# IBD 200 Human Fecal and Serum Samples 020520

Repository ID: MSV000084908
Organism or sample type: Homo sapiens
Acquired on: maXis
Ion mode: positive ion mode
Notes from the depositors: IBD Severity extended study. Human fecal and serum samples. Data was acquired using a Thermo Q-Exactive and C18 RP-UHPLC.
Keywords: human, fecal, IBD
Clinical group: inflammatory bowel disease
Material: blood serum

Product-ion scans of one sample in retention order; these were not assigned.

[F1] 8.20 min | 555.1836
M/Z	I(rel)
80.9500	0.05
404.1661	1.00
405.1663	0.24
406.1638	0.05

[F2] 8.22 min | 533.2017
M/Z	I(rel)
133.1023	0.04
136.0201	0.03
147.1180	0.03
161.0961	0.50
162.1024	0.06
175.1109	0.28
231.1744	1.00
232.1762	0.13
339.2428	0.04
382.1819	0.30
383.1880	0.14

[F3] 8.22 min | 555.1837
M/Z	I(rel)
404.1660	1.00
405.1667	0.23
406.1624	0.09
555.1763	0.72

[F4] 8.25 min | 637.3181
M/Z	I(rel)
147.1203	0.04
155.0216	0.04
265.1531	0.04
295.1098	0.07
337.0247	0.14
393.0857	0.28
469.1265	0.04
525.1772	0.29
526.1808	0.12
581.2440	1.00
582.2473	0.32

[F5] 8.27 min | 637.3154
M/Z	I(rel)
147.1219	0.04
337.0254	0.19
393.0850	0.33
394.0936	0.07
469.1157	0.06
525.1788	0.29
526.1855	0.07
527.1791	0.04
581.2440	1.00
582.2499	0.25
583.2541	0.07

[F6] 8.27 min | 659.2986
M/Z	I(rel)
89.0595	0.04
102.0702	0.05
133.0867	0.04
659.2890	1.00

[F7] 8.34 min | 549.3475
M/Z	I(rel)
137.0581	0.65
295.1953	0.84
298.3473	0.50
332.2245	0.57
345.2098	0.54
346.2121	0.50
363.2968	0.58
399.2909	0.79
513.3495	1.00

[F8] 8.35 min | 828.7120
M/Z	I(rel)
147.0987	0.05
184.0724	1.00
269.0089	0.06
439.2252	0.04
573.4180	0.05
573.9291	0.04
577.0367	0.04
629.5543	0.07
650.5960	0.07
651.5244	0.10
774.5721	0.09
775.5153	0.16
825.6719	0.05
826.3749	0.04
826.6698	0.07

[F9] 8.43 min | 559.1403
M/Z	I(rel)
224.0610	0.57
301.0574	0.52
339.2519	0.52
359.0739	1.00
390.3021	0.49
520.0013	0.55

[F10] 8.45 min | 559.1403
M/Z	I(rel)
216.9202	1.00
300.0651	0.91
378.2398	0.91

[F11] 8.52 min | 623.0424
M/Z	I(rel)
248.9802	0.05
287.9507	0.05
289.9409	0.07
291.9393	0.06
393.9694	0.17
395.9625	0.06
413.9808	0.11
415.9711	0.11
455.9845	0.08
457.9796	0.08
475.9952	0.15
477.9913	0.29
540.0075	1.00
541.0081	0.10
558.0143	0.30
559.0206	0.05

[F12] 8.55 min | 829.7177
M/Z	I(rel)
86.0968	0.06
133.0851	0.04
146.9820	0.07
177.1111	0.06
184.0428	0.03
184.0724	1.00
185.0755	0.09
629.5513	0.07
630.5427	0.05
650.5718	0.07
651.5349	0.14
652.5312	0.09
652.5878	0.04
774.5829	0.18
775.5182	0.21
775.5800	0.05
776.5380	0.05
776.5997	0.06
826.6799	0.05

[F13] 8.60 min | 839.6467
M/Z	I(rel)
86.0969	0.13
146.9820	0.06
184.0727	1.00
185.0746	0.04
652.5980	0.14
653.5480	0.06
653.5975	0.04
654.6025	0.03
776.5318	0.07
776.5977	0.18
777.5217	0.05
777.5962	0.10
778.5980	0.13
779.6088	0.06
781.6238	0.03
835.5930	0.12
835.6777	0.08
836.6055	0.08
836.6669	0.15
837.6778	0.18
839.6553	0.05

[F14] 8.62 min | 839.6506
M/Z	I(rel)
86.0944	0.03
103.0793	0.03
133.0842	0.04
146.9794	0.09
147.0996	0.04
177.1146	0.05
184.0734	1.00
185.0768	0.10
652.5322	0.10
652.6035	0.08
653.5385	0.05
653.6042	0.08
654.6179	0.06
655.6130	0.09
656.5634	0.03
776.5214	0.07
776.5977	0.27
777.5471	0.11
777.5983	0.14
778.6076	0.17
779.6049	0.06
781.6135	0.04
782.5600	0.05
835.6006	0.13
835.6618	0.14
836.6059	0.14
836.6732	0.19
837.6776	0.21

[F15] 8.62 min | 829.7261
M/Z	I(rel)
86.0978	0.05
89.0571	0.04
146.9821	0.13
147.1049	0.03
184.0728	1.00
185.0749	0.04
186.0794	0.03
191.1361	0.03
216.1160	0.03
629.5603	0.04
650.5922	0.16
651.5307	0.25
651.5823	0.08
652.5363	0.04
652.5997	0.04
773.5029	0.03
774.5768	0.16
775.5215	0.20
775.5875	0.11
776.5152	0.03
776.6007	0.09
825.6539	0.05

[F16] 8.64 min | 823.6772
M/Z	I(rel)
86.0960	0.07
89.0553	0.04
146.9846	0.05
184.0735	1.00
185.0742	0.05
638.5796	0.04
760.5286	0.05
762.5805	0.10
764.5945	0.13
765.6152	0.08
775.5363	0.04
810.6041	0.03
821.6626	0.08

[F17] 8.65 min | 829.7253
M/Z	I(rel)
89.0593	0.04
146.9827	0.16
184.0729	1.00
185.0781	0.06
650.5876	0.07
651.5321	0.10
774.5761	0.22
775.5223	0.15
776.5991	0.09
825.6791	0.04

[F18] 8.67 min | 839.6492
M/Z	I(rel)
86.0968	0.04
133.0882	0.03
145.1214	0.03
146.9838	0.05
159.1377	0.03
184.0725	1.00
185.0759	0.08
652.5347	0.06
652.5847	0.06
653.5983	0.06
654.6154	0.09
776.5283	0.05
776.5930	0.17
777.5988	0.16
778.6043	0.12
779.6075	0.06
780.5523	0.04
835.6003	0.11
835.6641	0.15
836.6173	0.07
836.6689	0.19
837.6185	0.05
837.6793	0.21

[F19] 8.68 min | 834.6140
M/Z	I(rel)
86.0966	0.18
125.0014	0.04
146.9818	0.19
184.0725	1.00
185.0771	0.04
629.5471	0.07
630.5527	0.05
650.5858	0.22
651.5323	0.36
651.5889	0.14
652.5350	0.23
652.5985	0.19
653.5347	0.03
653.6141	0.10
654.6228	0.07
774.5790	0.27
775.5231	0.37
775.5748	0.23
776.5388	0.17
776.5908	0.25
777.5384	0.06
777.5913	0.18
778.6030	0.15
779.6074	0.04

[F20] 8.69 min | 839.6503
M/Z	I(rel)
86.0964	0.07
133.0853	0.04
146.9826	0.07
184.0731	1.00
652.5898	0.04
653.5424	0.05
653.5975	0.04
654.6159	0.06
776.5399	0.05
776.5905	0.13
777.5198	0.04
777.5908	0.08
778.6101	0.09
779.6073	0.11
835.6039	0.13
835.6672	0.13
836.6096	0.10
836.6660	0.14
837.6200	0.04
837.6778	0.16

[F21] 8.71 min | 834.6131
M/Z	I(rel)
86.0960	0.23
89.0608	0.04
146.9807	0.04
184.0726	1.00
185.0762	0.11
629.5472	0.06
650.5903	0.29
651.5341	0.21
651.5911	0.11
652.5370	0.08
652.5956	0.16
653.5996	0.09
654.5999	0.03
655.5619	0.03
774.5787	0.31
775.5270	0.35
776.5881	0.30
777.5222	0.07
777.6000	0.23
778.6147	0.14
779.6164	0.04
780.6118	0.04
781.6418	0.03

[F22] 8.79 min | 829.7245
M/Z	I(rel)
86.0953	0.03
87.0435	0.03
89.0590	0.04
103.0728	0.04
146.9803	0.05
184.0490	0.03
184.0732	1.00
650.5791	0.14
651.5417	0.08
651.5892	0.06
652.5267	0.03
702.4319	0.03
774.5134	0.04
774.5782	0.18
775.5823	0.13
776.5867	0.06

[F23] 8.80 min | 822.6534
M/Z	I(rel)
86.0969	0.05
89.0612	0.05
133.0848	0.04
146.9819	0.09
173.0964	0.05
184.0727	1.00
185.0746	0.14
205.1434	0.04
626.5436	0.03
636.5349	0.04
638.5873	0.05
639.5555	0.04
640.5933	0.04
759.5245	0.06
760.5499	0.04
761.5378	0.03
762.5716	0.11
763.5772	0.06
764.5887	0.10
765.5769	0.04
818.6130	0.03
819.6023	0.09
820.6238	0.08

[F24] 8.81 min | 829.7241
M/Z	I(rel)
86.0970	0.05
104.1052	0.03
133.0870	0.05
146.9802	0.04
184.0732	1.00
185.0753	0.11
629.5472	0.03
650.5861	0.10
651.5343	0.13
652.5892	0.03
774.5755	0.21
775.5366	0.12
776.5310	0.04
776.5958	0.05

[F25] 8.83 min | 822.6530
M/Z	I(rel)
86.0959	0.04
89.0592	0.04
104.1066	0.04
145.1195	0.03
146.9838	0.03
158.0922	0.03
184.0740	1.00
185.0762	0.10
191.1228	0.04
341.1102	0.03
371.7518	0.03
638.5912	0.07
639.5821	0.04
640.6120	0.08
759.5204	0.06
760.5307	0.12
762.5557	0.05
763.5150	0.04
763.5816	0.05
764.5873	0.09
765.6151	0.05
766.6075	0.04
819.6032	0.05
819.6617	0.04
820.6201	0.05

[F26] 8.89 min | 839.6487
M/Z	I(rel)
86.0953	0.04
146.9821	0.06
184.0737	1.00
185.0751	0.06
652.5328	0.03
652.6004	0.05
653.5980	0.03
776.5283	0.04
776.5963	0.08
777.5901	0.07
778.6056	0.08
835.6058	0.06
835.6598	0.09
836.6019	0.04
836.6682	0.07
837.6820	0.09
839.6381	0.10

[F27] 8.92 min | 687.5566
M/Z	I(rel)
101.0591	0.05
103.0746	0.13
133.0854	0.09
147.1004	0.07
159.1348	0.06
177.1104	0.07
184.0719	1.00
185.0781	0.11
186.0779	0.05
213.1151	0.05
331.1031	0.08
389.2039	0.05
545.1175	0.05
609.1692	0.05
651.2194	0.40
652.2147	0.08

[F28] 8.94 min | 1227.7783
M/Z	I(rel)
126.0548	0.07
186.0753	0.06
204.0865	1.00
205.0890	0.17
366.1340	0.10
502.4928	0.07
520.5106	0.73
521.5144	0.50
522.5148	0.06
538.5176	0.65
539.5258	0.16
682.5554	0.07
683.5713	0.08
690.2430	0.17
700.5792	0.09
833.6466	0.12
834.6297	0.07
835.6772	0.06
844.6122	0.13
845.6142	0.13
862.6346	0.08
863.6198	0.09
1006.6762	0.31
1007.6691	0.16
1024.6815	0.15
1025.6743	0.10
1209.7637	0.10
1210.7681	0.07

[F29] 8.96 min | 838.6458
M/Z	I(rel)
146.9807	0.05
184.0733	1.00
185.0763	0.08
651.5414	0.03
652.5364	0.05
652.6000	0.06
775.5177	0.05
776.5276	0.05
776.5986	0.07
777.5295	0.04
777.6045	0.05
778.6066	0.04
834.6042	0.08
835.6063	0.08
835.6658	0.12
836.6159	0.05
836.6726	0.06

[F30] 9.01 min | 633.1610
M/Z	I(rel)
73.0470	0.36
126.9701	0.22
149.0441	0.24
179.0675	0.26
223.0601	0.27
225.0433	0.25
225.0656	0.32
253.1079	0.24
283.0546	0.31
285.0087	0.25
287.0007	0.22
297.0869	0.26
299.0716	0.40
301.0598	0.36
343.0205	0.30
356.0659	0.37
357.0677	1.00
373.0994	0.23
375.0998	0.23
631.4493	0.22

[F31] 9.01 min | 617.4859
M/Z	I(rel)
96.0462	0.06
125.9884	0.06
126.0537	0.06
138.0552	0.26
168.0653	0.09
256.2606	0.06
264.2706	0.13
265.2663	0.09
282.2797	0.06
331.9582	0.12
333.9473	0.05
337.2361	0.09
339.2512	0.12
353.9508	0.07
373.0991	0.06
393.9701	0.10
396.9419	0.07
413.9774	0.11
455.9872	0.28
476.0021	0.17
477.9850	0.34
504.5092	0.05
532.2266	0.06
539.9236	0.06
540.0042	0.84
558.0139	0.28
615.4596	0.14
617.4792	1.00

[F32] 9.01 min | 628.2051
M/Z	I(rel)
73.0485	0.10
133.0842	0.06
138.0622	0.07
223.0637	0.42
224.0716	0.08
225.0451	0.06
226.0426	0.07
231.1026	0.06
266.9995	0.20
281.0489	0.16
285.0057	0.25
286.0112	0.12
297.0820	0.12
299.0599	0.25
301.0568	0.07
341.0188	0.20
355.0694	1.00
356.0681	0.39
357.0678	0.15
359.0281	0.30
360.0341	0.09
361.0315	0.07
371.0971	0.23
372.1042	0.06
373.0852	0.07
429.0891	0.09
430.0835	0.05
447.1244	0.06

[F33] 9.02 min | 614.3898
M/Z	I(rel)
73.0466	0.08
117.0902	0.08
138.0562	0.10
204.0879	0.10
223.0643	0.11
224.0671	0.21
264.2643	0.11
267.0002	0.08
285.0081	0.20
297.0758	0.08
341.0181	0.09
355.0689	1.00
356.0689	0.70
357.0729	0.26
358.0630	0.07
360.0339	0.07
361.0249	0.08
366.1340	0.10
371.1026	0.46
372.1006	0.29
373.0962	0.16
429.0879	0.11
431.1039	0.09
445.1085	0.06
446.1215	0.09
448.1016	0.08
520.5054	0.10
612.3802	0.07

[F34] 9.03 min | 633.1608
M/Z	I(rel)
287.0069	0.35
342.0240	0.27
355.0676	0.58
356.0678	0.65
357.0703	1.00
358.0637	0.38
359.0602	0.28
579.3452	0.30
617.2051	0.34
631.4727	0.35

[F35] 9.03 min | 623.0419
M/Z	I(rel)
331.9597	0.05
351.9607	0.09
393.9693	0.13
413.9775	0.11
415.9677	0.08
455.9849	0.10
457.9844	0.07
475.9916	0.11
477.9875	0.38
540.0059	1.00
541.0034	0.07
558.0142	0.23

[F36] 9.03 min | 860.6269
M/Z	I(rel)
86.0977	0.08
89.0608	0.06
146.9828	0.06
180.1062	0.05
184.0721	0.25
262.2537	0.84
263.2577	0.15
280.2633	0.18
281.2794	0.07
500.4800	0.13
501.4810	0.11
502.4868	0.08
518.4936	1.00
519.4948	0.45
520.5065	0.06
605.5504	0.19
606.5473	0.05
677.5383	0.12
801.5435	0.10
802.5523	0.06
807.6465	0.07
808.5847	0.07
842.6071	0.17
843.5961	0.17
844.6229	0.05

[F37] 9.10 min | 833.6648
M/Z	I(rel)
86.0967	0.06
146.9829	0.08
184.0733	1.00
650.5874	0.10
651.5350	0.10
651.5835	0.05
652.5386	0.05
652.5981	0.07
774.5798	0.20
775.5275	0.09
775.5767	0.11
776.5269	0.06
776.5864	0.13
777.5988	0.06
778.5995	0.04
833.6525	0.15

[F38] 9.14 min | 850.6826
M/Z	I(rel)
184.0724	1.00
439.2381	0.04
665.4503	0.06
781.5569	0.05
781.6227	0.07
792.6080	0.08
793.5842	0.06
848.5250	0.04
848.6500	0.05
850.6713	0.10

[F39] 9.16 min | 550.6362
M/Z	I(rel)
91.0543	0.33
93.0678	0.22
95.0857	0.49
105.0703	0.42
107.0830	0.36
109.1039	0.28
119.0846	1.00
121.1012	0.32
122.1039	0.21
131.0829	0.21
133.1002	0.75
135.1197	0.43
136.1167	0.20
143.0874	0.24
145.1013	0.32
146.1047	0.35
147.1179	0.75
149.1303	0.32
157.1013	0.77
159.1200	0.21
171.1162	0.53
173.1324	0.48
175.1464	0.47
187.1483	0.35
197.1331	0.21
209.1332	0.32
235.1447	0.22
241.1938	0.26

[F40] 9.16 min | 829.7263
M/Z	I(rel)
146.9819	0.05
184.0728	1.00
185.0730	0.04
650.5788	0.07
651.5372	0.06
651.5901	0.04
652.5910	0.04
697.5224	0.03
774.5774	0.20
775.5228	0.07
775.5839	0.05
776.5328	0.03
776.5924	0.05
826.5327	0.03

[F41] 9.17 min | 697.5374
M/Z	I(rel)
86.0962	0.05
133.0855	0.04
146.9820	0.16
474.4742	0.03
492.4735	0.03
514.4580	1.00
515.4668	0.28
516.4626	0.06
638.4515	0.93
639.4546	0.35
640.4630	0.09
641.4610	0.04

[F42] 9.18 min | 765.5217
M/Z	I(rel)
86.0973	0.03
89.0593	0.04
133.0846	0.07
173.1149	0.03
184.0727	1.00
185.0767	0.08
360.3239	0.04
489.7120	0.03
514.4561	0.11
515.4639	0.04
623.4968	0.06
638.4560	0.24
639.4548	0.04
697.5258	0.24
698.5300	0.09
699.5345	0.04
709.5172	0.06

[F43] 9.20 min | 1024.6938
M/Z	I(rel)
203.1679	0.05
264.2654	0.16
265.2694	0.07
502.4952	0.11
503.5034	0.04
520.4526	0.03
520.5118	1.00
521.5093	0.50
522.5137	0.03
538.5167	0.10
539.5219	0.04
682.5713	0.07
683.5707	0.07
697.5287	0.10
698.5377	0.04
845.6182	0.07
846.6240	0.04
1006.6782	0.13
1007.6731	0.10
1008.6611	0.06

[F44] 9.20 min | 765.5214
M/Z	I(rel)
86.0968	0.07
89.0607	0.11
133.0881	0.04
177.1137	0.06
184.0731	1.00
185.0752	0.13
360.3268	0.03
396.9128	0.03
513.6908	0.03
514.4698	0.12
515.4677	0.06
563.5565	0.03
638.4518	0.18
639.4567	0.08
650.5650	0.03
697.5262	0.23
698.5306	0.12
699.5377	0.04
704.2750	0.03
709.5027	0.05
762.6003	0.05
765.5275	0.05

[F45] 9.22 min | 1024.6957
M/Z	I(rel)
236.2351	0.04
264.2701	0.16
502.5014	0.11
503.5071	0.07
520.5073	1.00
521.5095	0.34
522.5181	0.07
538.5153	0.08
539.5188	0.06
682.5723	0.05
697.5246	0.06
833.6397	0.03
844.6122	0.08
845.6204	0.05
1006.6602	0.13
1007.6699	0.08
1008.6902	0.04

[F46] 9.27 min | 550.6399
M/Z	I(rel)
107.0847	0.64
307.2323	0.33
355.0676	0.42
378.4109	1.00
407.2869	0.32
547.4224	0.44

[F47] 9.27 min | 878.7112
M/Z	I(rel)
133.0860	0.10
184.0726	1.00
684.3162	0.05
697.5397	0.05
736.5989	0.05
748.5804	0.04
749.5179	0.04
807.6522	0.06
808.5778	0.12
808.6502	0.06
809.5862	0.05
809.6538	0.12
810.6112	0.07
818.5953	0.07
821.6538	0.08

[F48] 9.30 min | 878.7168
M/Z	I(rel)
80.9447	0.05
133.0892	0.05
184.0737	1.00
185.0737	0.14
191.1228	0.06
193.1377	0.07
264.2817	0.04
281.1474	0.04
373.2271	0.05
536.5024	0.06
749.5792	0.05
750.5912	0.05
808.5833	0.08
809.6028	0.06
809.6670	0.09
810.5999	0.11
810.6728	0.09
818.5718	0.05
818.6147	0.07
821.6470	0.04
822.5923	0.06

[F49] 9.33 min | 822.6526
M/Z	I(rel)
89.0605	0.06
184.0730	1.00
191.1285	0.07
377.2310	0.04
759.5386	0.06
762.5858	0.07
763.5380	0.05
807.5962	0.04
808.6495	0.04
818.6125	0.18
818.7224	0.06
819.4760	0.12
819.5989	0.21
819.7015	0.07
820.4853	0.12
820.6144	0.12

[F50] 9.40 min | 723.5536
M/Z	I(rel)
86.0962	0.15
103.0756	0.05
129.0913	0.04
146.9815	0.15
184.0730	0.78
185.0784	0.04
191.1280	0.03
369.1918	0.03
540.4763	1.00
541.4771	0.30
542.4810	0.10
664.4672	0.96
665.4720	0.41
666.4841	0.10
720.5793	0.07
721.5919	0.06

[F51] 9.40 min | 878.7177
M/Z	I(rel)
86.0937	0.05
147.0994	0.04
177.1132	0.06
184.0722	1.00
305.9913	0.06
605.5483	0.05
641.4955	0.05
759.5060	0.06
807.6315	0.05
808.6547	0.08
809.5569	0.07
809.6587	0.08
818.5869	0.05
821.6317	0.06
874.7003	0.04
